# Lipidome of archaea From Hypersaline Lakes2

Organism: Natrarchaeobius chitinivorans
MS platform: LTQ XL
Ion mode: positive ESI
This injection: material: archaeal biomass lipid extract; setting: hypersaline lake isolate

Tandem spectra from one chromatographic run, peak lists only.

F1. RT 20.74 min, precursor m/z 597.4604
#M/Z | INTENSITY
415.3524 | 999
416.3590 | 163
221.1693 | 135
177.1575 | 133
133.0663 | 131
309.2172 | 117
315.1897 | 97
265.1536 | 96
509.4872 | 82
553.5596 | 73
327.3549 | 70
397.3730 | 60
271.1506 | 43
371.3171 | 43
353.3251 | 42
183.2259 | 32
223.2123 | 29
510.4518 | 21
316.3694 | 20

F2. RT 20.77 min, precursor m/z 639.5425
#M/Z | INTENSITY
415.3121 | 999
357.2078 | 622
313.3281 | 536
551.5410 | 396
595.4939 | 363
177.1704 | 341
133.1561 | 330
309.2273 | 286
265.1613 | 270
221.2693 | 250
353.3582 | 152
416.4154 | 149
358.3014 | 112
552.6320 | 107
371.2470 | 104
596.6748 | 95
397.3474 | 83
507.5412 | 79
327.3507 | 69
419.4507 | 68
463.5485 | 61
283.2160 | 44
445.4272 | 42
401.2125 | 42
533.2529 | 42
621.3885 | 39
354.4302 | 30
266.3288 | 28

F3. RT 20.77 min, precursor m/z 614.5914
#M/Z | INTENSITY
597.5463 | 999
598.5352 | 299
415.3053 | 183
416.4119 | 31
595.4846 | 24
579.6550 | 22

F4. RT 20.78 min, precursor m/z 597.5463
#M/Z | INTENSITY
415.2776 | 999
416.3747 | 169
133.1773 | 163
177.2236 | 148
221.2749 | 133
309.2191 | 114
315.2350 | 105
265.2367 | 91
553.5681 | 86
509.4203 | 85
371.4026 | 84
327.2932 | 70
353.3112 | 60
183.1048 | 54
397.3144 | 53
271.1926 | 51
554.5448 | 29
465.5409 | 25
510.4398 | 24
175.1684 | 21
578.8965 | 20

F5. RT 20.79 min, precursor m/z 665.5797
#M/Z | INTENSITY
415.3357 | 999
608.4257 | 998
607.4684 | 632
339.3033 | 368
383.3627 | 350
577.5312 | 314
309.2011 | 313
177.1491 | 307
621.6035 | 292
265.3098 | 233
221.2553 | 218
609.4849 | 198
552.3874 | 193
416.4593 | 192
397.3321 | 128
327.2611 | 122
551.4066 | 112
353.2348 | 109
283.2601 | 96
371.4273 | 96
559.3182 | 88
340.3753 | 78
647.5200 | 75
471.4830 | 66
533.3881 | 63
384.4118 | 62
622.5991 | 62
295.3503 | 60

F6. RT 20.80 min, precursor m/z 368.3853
#M/Z | INTENSITY
350.3809 | 999
351.3643 | 401
333.3942 | 350
207.1609 | 64
249.1644 | 60
179.2100 | 39
251.2294 | 28
143.1235 | 24
177.2254 | 22
199.1413 | 21

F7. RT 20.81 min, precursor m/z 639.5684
#M/Z | INTENSITY
415.3704 | 999
357.2373 | 733
313.2534 | 592
551.5134 | 418
595.4974 | 404
265.1691 | 295
133.1720 | 252
309.2859 | 214
221.1678 | 180
353.3032 | 147
397.3068 | 133
358.3376 | 132
552.5386 | 115
416.4255 | 114
507.5340 | 101
269.3121 | 96
596.5517 | 92
314.3898 | 89
371.3003 | 69
161.1823 | 64
533.4862 | 57
327.2502 | 53
621.4584 | 51
419.3944 | 47
508.5667 | 44
463.4982 | 43
401.3166 | 38
205.1829 | 30

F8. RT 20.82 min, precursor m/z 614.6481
#M/Z | INTENSITY
597.4430 | 999
598.5409 | 310
415.3809 | 183
416.4035 | 33
221.2211 | 20

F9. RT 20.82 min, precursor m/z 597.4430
#M/Z | INTENSITY
415.3005 | 999
177.2022 | 167
133.1078 | 147
221.2256 | 128
416.2922 | 119
315.2527 | 109
309.1589 | 109
265.2046 | 104
509.4154 | 100
553.4521 | 86
353.4126 | 74
327.3642 | 50
271.0078 | 50
371.3932 | 49
397.3257 | 46
183.1822 | 39
510.4931 | 31
554.4713 | 28
223.1805 | 27
316.2642 | 26
283.1882 | 23

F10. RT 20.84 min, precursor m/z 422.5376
#M/Z | INTENSITY
405.4224 | 999
403.4655 | 914
402.4392 | 805
239.1268 | 721
404.4936 | 698
420.4401 | 469
406.4638 | 425
384.4055 | 229
323.3763 | 179
385.2859 | 161
386.4195 | 156
377.3673 | 151
361.2379 | 139
378.3647 | 131
240.1431 | 93
379.4485 | 84
252.2076 | 78
360.3305 | 73
369.4370 | 68
363.1310 | 66
352.7768 | 66
397.2129 | 63
317.1956 | 59
311.0663 | 59
387.4410 | 58
227.2535 | 57
355.2933 | 55
353.3985 | 55

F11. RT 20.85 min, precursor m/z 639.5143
#M/Z | INTENSITY
415.3947 | 999
357.2343 | 685
313.2653 | 558
551.4562 | 478
177.1987 | 464
595.4947 | 335
265.1222 | 284
133.1528 | 268
221.1765 | 226
309.3546 | 219
416.4174 | 161
552.5561 | 137
353.2182 | 131
358.3295 | 129
596.6004 | 113
371.3441 | 113
314.3900 | 106
397.2090 | 101
327.3322 | 95
507.5151 | 82
161.2009 | 80
419.4031 | 79
533.3633 | 65
621.4571 | 52
223.2520 | 51
401.2368 | 40
219.1986 | 35
205.1222 | 31

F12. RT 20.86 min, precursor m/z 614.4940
#M/Z | INTENSITY
597.4980 | 999
598.5203 | 325
415.3186 | 183
416.2636 | 36
595.4453 | 22
221.2181 | 21

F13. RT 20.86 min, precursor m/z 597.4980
#M/Z | INTENSITY
415.2560 | 999
416.3891 | 161
133.0648 | 154
177.1920 | 154
221.2359 | 141
265.2769 | 129
315.2437 | 121
509.4586 | 120
309.2295 | 99
553.4449 | 92
371.3138 | 78
327.3216 | 76
397.3218 | 70
271.1388 | 65
353.2910 | 60
510.4610 | 33
311.2913 | 30
554.5089 | 25
183.2359 | 24
421.4195 | 24
465.5413 | 24
267.2755 | 23
223.2442 | 21

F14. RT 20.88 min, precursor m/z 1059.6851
#M/Z | INTENSITY
406.4533 | 999
1042.7289 | 844
1057.1055 | 472
1023.5926 | 423
1039.6619 | 397
847.8548 | 383
1024.9905 | 357
1022.5327 | 325
1035.8260 | 302
1040.7815 | 284
676.6868 | 263
1057.9396 | 220
1041.5635 | 209
395.4512 | 192
675.7709 | 191
927.6712 | 178
1021.5152 | 168
663.5019 | 168
929.9214 | 151
632.0978 | 139
1038.8418 | 129
1008.2105 | 116
1027.8365 | 116
1003.6445 | 111
776.4490 | 109
846.0271 | 109
407.7045 | 98
619.0703 | 95

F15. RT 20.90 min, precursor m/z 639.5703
#M/Z | INTENSITY
415.3083 | 999
357.2066 | 613
313.3095 | 485
551.6151 | 405
177.2253 | 381
595.5291 | 323
221.1277 | 255
265.1881 | 239
133.0576 | 202
309.2593 | 193
416.2981 | 146
353.2947 | 140
358.2922 | 105
397.3113 | 101
552.6642 | 99
269.2788 | 97
327.3229 | 91
371.4090 | 87
507.5611 | 86
596.5898 | 85
463.4428 | 73
419.4839 | 69
161.1830 | 58
533.3069 | 55
621.3326 | 54
619.4292 | 46
223.2195 | 41
175.1599 | 35

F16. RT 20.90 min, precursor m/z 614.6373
#M/Z | INTENSITY
597.4499 | 999
598.4733 | 336
415.3875 | 207
595.4150 | 30
416.4749 | 28
579.5654 | 26
315.2974 | 24
309.3173 | 23

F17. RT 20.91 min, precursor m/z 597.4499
#M/Z | INTENSITY
415.3760 | 999
416.4250 | 163
177.1177 | 162
133.1354 | 161
509.4622 | 143
315.2630 | 140
221.0999 | 124
265.1700 | 122
553.5439 | 100
309.3189 | 99
271.1569 | 76
397.2696 | 66
353.2012 | 58
371.3372 | 54
327.3481 | 53
183.2008 | 51
554.6035 | 33
510.5096 | 26
316.3892 | 25
283.3471 | 24
421.4872 | 24
267.2541 | 22
465.3382 | 22
226.9959 | 21

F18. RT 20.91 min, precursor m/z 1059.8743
#M/Z | INTENSITY
406.4540 | 999
1057.9214 | 734
1039.9109 | 714
1041.1058 | 525
847.8381 | 483
1041.8547 | 397
1043.2449 | 373
1042.6256 | 356
830.9800 | 268
1024.8246 | 251
1028.1990 | 216
1056.7927 | 210
848.7945 | 208
407.4832 | 187
663.4223 | 174
1044.0557 | 171
675.8316 | 160
1015.8047 | 160
1023.1280 | 153
479.5316 | 145
767.2475 | 137
603.7429 | 126
782.2289 | 119
1019.6851 | 118
961.1854 | 114
664.5026 | 111
963.6155 | 108
1049.6210 | 106

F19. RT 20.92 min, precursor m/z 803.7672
#M/Z | INTENSITY
453.3401 | 999
427.4478 | 649
357.3195 | 633
406.3885 | 423
523.4710 | 329
339.3789 | 260
407.4175 | 197
454.3880 | 191
428.5179 | 168
505.4213 | 167
786.7372 | 155
801.7219 | 146
358.3793 | 111
409.4263 | 91
785.6493 | 85
784.7045 | 80
705.6547 | 79
355.3612 | 73
524.6078 | 55
756.4894 | 47
435.5172 | 46
419.4738 | 43
368.4129 | 42
418.4709 | 41
173.1287 | 41
767.8124 | 35
169.1572 | 34
225.0795 | 33

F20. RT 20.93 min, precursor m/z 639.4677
#M/Z | INTENSITY
415.3605 | 999
357.3036 | 656
313.2898 | 578
551.5105 | 390
595.5359 | 296
265.2984 | 232
416.4167 | 215
309.2672 | 213
221.1561 | 202
353.2997 | 164
596.5579 | 133
358.2662 | 129
314.3591 | 116
552.5596 | 98
507.5476 | 97
397.3649 | 95
269.2720 | 94
371.3255 | 78
283.2736 | 78
161.1120 | 77
419.4194 | 74
327.3083 | 74
619.4576 | 71
463.4187 | 57
621.5328 | 54
533.1639 | 54
266.2050 | 49
401.3857 | 43

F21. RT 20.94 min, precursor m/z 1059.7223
#M/Z | INTENSITY
1042.9290 | 999
1042.3213 | 996
1057.8494 | 941
1039.9686 | 844
1056.8845 | 799
406.3901 | 767
1041.2347 | 642
1024.9253 | 345
396.3327 | 246
975.8474 | 244
1038.7531 | 243
930.0699 | 242
1015.2569 | 240
847.9236 | 231
1044.8850 | 229
368.3920 | 225
982.7566 | 220
1024.2560 | 192
986.7056 | 190
698.9037 | 172
1035.2368 | 168
677.4492 | 158
711.7775 | 158
768.0128 | 158
886.0013 | 156
1011.5771 | 145
785.5479 | 145
1043.6927 | 139

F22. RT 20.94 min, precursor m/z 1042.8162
#M/Z | INTENSITY
1024.7876 | 999
286.1306 | 456
1006.8596 | 369
850.7551 | 333
1007.8990 | 160
674.5862 | 101
1025.8389 | 87
268.2168 | 27
937.6797 | 22
244.2978 | 22
851.7907 | 21

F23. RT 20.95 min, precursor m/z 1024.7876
#M/Z | INTENSITY
286.2043 | 999
1006.8919 | 462
268.1823 | 149
244.2130 | 129
1007.8832 | 68
226.1933 | 66

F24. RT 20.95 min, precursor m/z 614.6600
#M/Z | INTENSITY
597.4211 | 999
598.4478 | 337
415.3482 | 193
416.4070 | 33
579.5186 | 28
595.5649 | 27

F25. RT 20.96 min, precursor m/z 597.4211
#M/Z | INTENSITY
415.3068 | 999
133.0680 | 190
177.2308 | 186
416.3871 | 185
221.1922 | 172
309.3020 | 148
265.2290 | 140
315.2823 | 127
509.4074 | 117
553.4477 | 103
327.3220 | 86
371.3071 | 80
353.2743 | 71
271.0488 | 67
397.2756 | 60
183.1602 | 40
510.4860 | 39
223.2763 | 33
491.4074 | 29
554.4525 | 29
161.1911 | 26
465.4509 | 25
316.2053 | 25
579.5253 | 25
577.6285 | 24
267.2786 | 23
578.7895 | 21
227.0715 | 20

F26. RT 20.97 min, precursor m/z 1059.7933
#M/Z | INTENSITY
1042.8633 | 999
1040.0261 | 732
1041.8459 | 496
1038.9080 | 492
406.3809 | 457
1058.0286 | 421
1023.3840 | 349
1056.8284 | 324
848.1042 | 187
758.8118 | 157
1014.0563 | 136
724.8643 | 136
1024.6688 | 122
1040.9281 | 116
999.7100 | 109
700.9370 | 103
928.4434 | 93
396.3627 | 92
922.8015 | 89
975.2581 | 87
1025.8562 | 87
1027.8608 | 86
883.6341 | 85
1028.9650 | 84
522.6064 | 84
316.3895 | 83
791.5152 | 82
597.6782 | 81

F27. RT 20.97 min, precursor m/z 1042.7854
#M/Z | INTENSITY
1024.8228 | 999
286.2149 | 469
1006.9003 | 338
850.7064 | 301
1007.8294 | 134
674.5694 | 106
1025.7916 | 94
268.2064 | 33
851.6928 | 23

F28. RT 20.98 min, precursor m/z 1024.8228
#M/Z | INTENSITY
286.1611 | 999
1006.9060 | 483
244.1307 | 122
268.1942 | 102
1007.8723 | 52
226.0818 | 44

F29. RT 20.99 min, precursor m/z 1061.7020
#M/Z | INTENSITY
1042.8447 | 999
1043.8137 | 585
1042.2090 | 248
1025.7858 | 183
1024.6990 | 126
847.7570 | 78
1059.0586 | 31
1023.0229 | 28
396.4219 | 28
1045.4906 | 27
1059.7527 | 26
1015.6768 | 24
677.6285 | 22

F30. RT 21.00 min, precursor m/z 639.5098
#M/Z | INTENSITY
415.3463 | 999
357.2133 | 614
313.2979 | 541
177.1955 | 403
551.4849 | 363
595.4296 | 342
265.1840 | 298
309.2779 | 274
133.0586 | 253
221.1556 | 229
416.3291 | 175
596.5119 | 160
552.6047 | 139
283.1890 | 122
358.2325 | 120
371.3586 | 109
581.3412 | 102
227.2166 | 98
353.3324 | 96
269.2620 | 92
397.3171 | 90
507.5002 | 79
621.4007 | 77
327.3559 | 73
463.3988 | 67
619.4857 | 60
419.5146 | 54
223.2033 | 47

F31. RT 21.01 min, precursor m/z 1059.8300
#M/Z | INTENSITY
1042.7445 | 999
1024.7554 | 303
1041.7861 | 290
1057.8872 | 230
1039.7808 | 226
1040.6282 | 197
1056.9216 | 159
1025.7487 | 87
1023.4826 | 78
848.8646 | 76
1015.2386 | 73
902.8547 | 70
982.9458 | 69
808.9217 | 64
848.0162 | 61
990.7698 | 59
407.3956 | 57
850.7512 | 56
1048.5679 | 55
397.3456 | 51
833.7471 | 50
1043.4911 | 49
446.4132 | 48
877.0607 | 48
772.5859 | 47
677.4683 | 46
676.7880 | 45
615.3708 | 43

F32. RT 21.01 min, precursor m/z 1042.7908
#M/Z | INTENSITY
1024.6538 | 999
286.1271 | 467
1006.8782 | 331
850.7524 | 315
1007.9316 | 180
674.4554 | 118
1025.7980 | 118
268.2263 | 30
244.1975 | 24
656.6219 | 24

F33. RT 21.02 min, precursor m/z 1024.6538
#M/Z | INTENSITY
286.2335 | 999
1006.8123 | 535
268.1571 | 137
244.2067 | 133
240.0804 | 21

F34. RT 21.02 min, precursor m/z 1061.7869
#M/Z | INTENSITY
1042.7461 | 999
1043.7373 | 620
1024.7427 | 166
1042.1223 | 140
1025.7712 | 74
1045.6180 | 74
1060.0532 | 36
1059.3010 | 31
1032.9924 | 24
848.0082 | 22
664.5853 | 20

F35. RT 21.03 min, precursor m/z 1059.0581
#M/Z | INTENSITY
1056.7975 | 999
1039.7665 | 591
1038.7877 | 478
1040.8159 | 399
406.3917 | 297
929.8745 | 262
955.9631 | 238
1041.7208 | 220
878.6836 | 167
1007.3538 | 164
1017.2083 | 151
660.5649 | 149
996.9587 | 133
396.3431 | 130
1023.8514 | 126
756.6247 | 124
394.3541 | 124
399.4784 | 121
1025.6493 | 117
905.2620 | 115
1012.8725 | 112
407.8347 | 111
371.3998 | 111
990.8525 | 105
776.8878 | 103
1026.9128 | 102
699.7928 | 102
835.8824 | 101

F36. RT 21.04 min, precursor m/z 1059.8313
#M/Z | INTENSITY
1042.7908 | 999
1041.9919 | 580
1024.8572 | 569
974.7189 | 347
1057.1293 | 336
1039.6057 | 303
1040.5625 | 300
406.3304 | 279
1057.9513 | 277
1023.4767 | 198
326.2430 | 133
663.7100 | 125
1056.5057 | 120
747.5646 | 118
629.4601 | 114
886.4504 | 113
537.6075 | 107
847.9182 | 105
550.2141 | 98
675.8712 | 95
699.6815 | 85
757.8862 | 85
1043.9368 | 82
489.5451 | 79
759.5307 | 73
356.7151 | 73
1008.5361 | 71
664.6913 | 69

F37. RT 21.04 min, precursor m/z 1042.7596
#M/Z | INTENSITY
1024.7578 | 999
286.1163 | 470
1006.7920 | 340
850.7448 | 297
1007.7949 | 166
1025.9307 | 118
674.4227 | 98
268.2195 | 29
656.4901 | 26
937.6019 | 23
318.1484 | 20

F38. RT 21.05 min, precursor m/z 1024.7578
#M/Z | INTENSITY
286.1599 | 999
1006.8102 | 462
244.1685 | 169
268.2776 | 106
1007.8340 | 62
226.1006 | 51

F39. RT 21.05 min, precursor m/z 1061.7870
#M/Z | INTENSITY
1042.6925 | 999
1043.8018 | 473
1025.7570 | 147
1024.7416 | 142
1023.7487 | 61
1045.5703 | 56
1058.9497 | 39
406.6950 | 29
1060.0464 | 25
847.8151 | 22

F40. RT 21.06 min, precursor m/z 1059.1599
#M/Z | INTENSITY
1056.8062 | 999
1039.3074 | 929
1040.9753 | 588
1021.3294 | 507
1040.1459 | 405
1026.9302 | 272
1042.9340 | 191
663.5678 | 186
1041.8265 | 176
1022.4424 | 175
669.5439 | 172
1043.6677 | 160
406.3863 | 157
729.5744 | 156
1036.3018 | 153
835.0407 | 151
957.5807 | 151
847.8679 | 150
369.3784 | 146
959.9644 | 144
559.5626 | 133
1011.9304 | 132
965.4792 | 132
998.1072 | 125
730.5200 | 123
341.1748 | 118
808.0952 | 115
1012.6089 | 115

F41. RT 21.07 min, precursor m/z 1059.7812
#M/Z | INTENSITY
1042.7660 | 999
1040.1177 | 798
1024.7900 | 489
1057.0155 | 465
1057.7791 | 447
1041.3707 | 363
1021.6910 | 261
1008.5835 | 197
1030.5083 | 177
663.6607 | 159
396.4780 | 152
767.4990 | 152
1043.7800 | 137
959.0762 | 136
853.1411 | 123
914.1562 | 115
946.8816 | 113
1037.2230 | 109
862.8665 | 101
629.3649 | 99
1027.6970 | 97
997.1252 | 93
535.4402 | 89
938.4370 | 88
1015.2265 | 85
999.1448 | 84
878.8600 | 81
787.9884 | 81

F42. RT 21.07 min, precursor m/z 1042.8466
#M/Z | INTENSITY
1024.7595 | 999
286.1716 | 518
1006.8333 | 350
850.6842 | 320
1007.8736 | 223
1025.8618 | 145
674.5373 | 117
268.1701 | 37
244.1266 | 31
851.6628 | 29
656.5268 | 23
287.2585 | 21

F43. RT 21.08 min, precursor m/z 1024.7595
#M/Z | INTENSITY
286.1795 | 999
1006.8713 | 489
268.2231 | 149
244.1699 | 136
1007.7878 | 46
226.1699 | 45

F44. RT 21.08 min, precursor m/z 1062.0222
#M/Z | INTENSITY
1043.8459 | 999
1042.9688 | 920
1025.7759 | 206
1042.2050 | 130
1024.7668 | 66
1045.5378 | 58
1059.9624 | 55
1044.7256 | 45
406.4294 | 38
848.8051 | 38
677.5755 | 36
870.6223 | 25
723.9090 | 23
852.0202 | 22
407.4816 | 22
1027.5305 | 21
847.8705 | 21
724.6437 | 21

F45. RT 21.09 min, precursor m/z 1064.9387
#M/Z | INTENSITY
1046.9587 | 999
1048.0050 | 661
1049.0896 | 245
1045.7034 | 215
959.8734 | 152
978.8978 | 121
978.0461 | 116
960.9412 | 77
979.9878 | 61
872.9272 | 51
931.8550 | 49
1027.8137 | 39
1002.9725 | 38
873.9503 | 37
1035.0741 | 34

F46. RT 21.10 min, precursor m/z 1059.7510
#M/Z | INTENSITY
1042.9102 | 999
1039.9209 | 971
1057.8759 | 905
1056.8165 | 813
1040.9802 | 721
1042.2511 | 621
1027.0040 | 562
663.5596 | 340
1024.7089 | 310
1023.3681 | 288
1039.2701 | 215
1000.2690 | 187
995.8322 | 168
776.9770 | 161
948.0210 | 160
965.4495 | 156
1022.7359 | 151
847.8588 | 151
976.4108 | 150
585.1575 | 147
959.5142 | 146
1008.3521 | 132
947.0499 | 129
630.6727 | 124
360.6563 | 122
519.6191 | 122
848.7443 | 122
784.0473 | 120

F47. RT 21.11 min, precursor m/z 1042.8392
#M/Z | INTENSITY
1024.7646 | 999
286.1551 | 477
1006.8362 | 340
850.6913 | 310
1007.8730 | 191
1025.7606 | 160
674.4871 | 106
268.2003 | 35
656.6234 | 31
851.8809 | 29

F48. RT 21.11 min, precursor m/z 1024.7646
#M/Z | INTENSITY
286.1602 | 999
1006.8161 | 490
244.1988 | 159
268.1931 | 99
1007.8008 | 57
226.2470 | 56

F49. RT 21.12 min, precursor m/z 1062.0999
#M/Z | INTENSITY
1043.8683 | 999
1042.6140 | 491
1025.7936 | 144
1024.9136 | 82
1045.7849 | 58
1059.7188 | 43
406.4916 | 34
847.9721 | 30
407.4507 | 24
676.8950 | 24
639.4501 | 24

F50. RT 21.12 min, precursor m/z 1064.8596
#M/Z | INTENSITY
1047.0442 | 999
1047.9550 | 709
1048.9170 | 275
977.9836 | 146
1046.0455 | 141
960.0288 | 139
978.9538 | 122
961.0161 | 103
1045.2465 | 77
932.9758 | 77
1062.8549 | 64
1014.0559 | 57
1004.0087 | 45
931.9681 | 42
979.9987 | 41
873.8969 | 35
962.0789 | 30

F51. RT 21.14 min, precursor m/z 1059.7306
#M/Z | INTENSITY
1042.6646 | 999
1056.8702 | 646
1057.7726 | 440
1040.7275 | 218
1041.7485 | 189
517.3781 | 184
1024.7880 | 175
406.4951 | 170
1039.9792 | 162
958.9983 | 157
604.7753 | 150
1025.8568 | 146
663.6633 | 143
1008.2964 | 129
431.2879 | 110
1022.7599 | 108
692.4853 | 106
547.6686 | 101
674.4658 | 99
344.9127 | 95
326.4028 | 94
734.8436 | 94
576.3140 | 93
1013.0705 | 87
371.2380 | 84
397.4703 | 83
1034.4277 | 79
503.0261 | 77
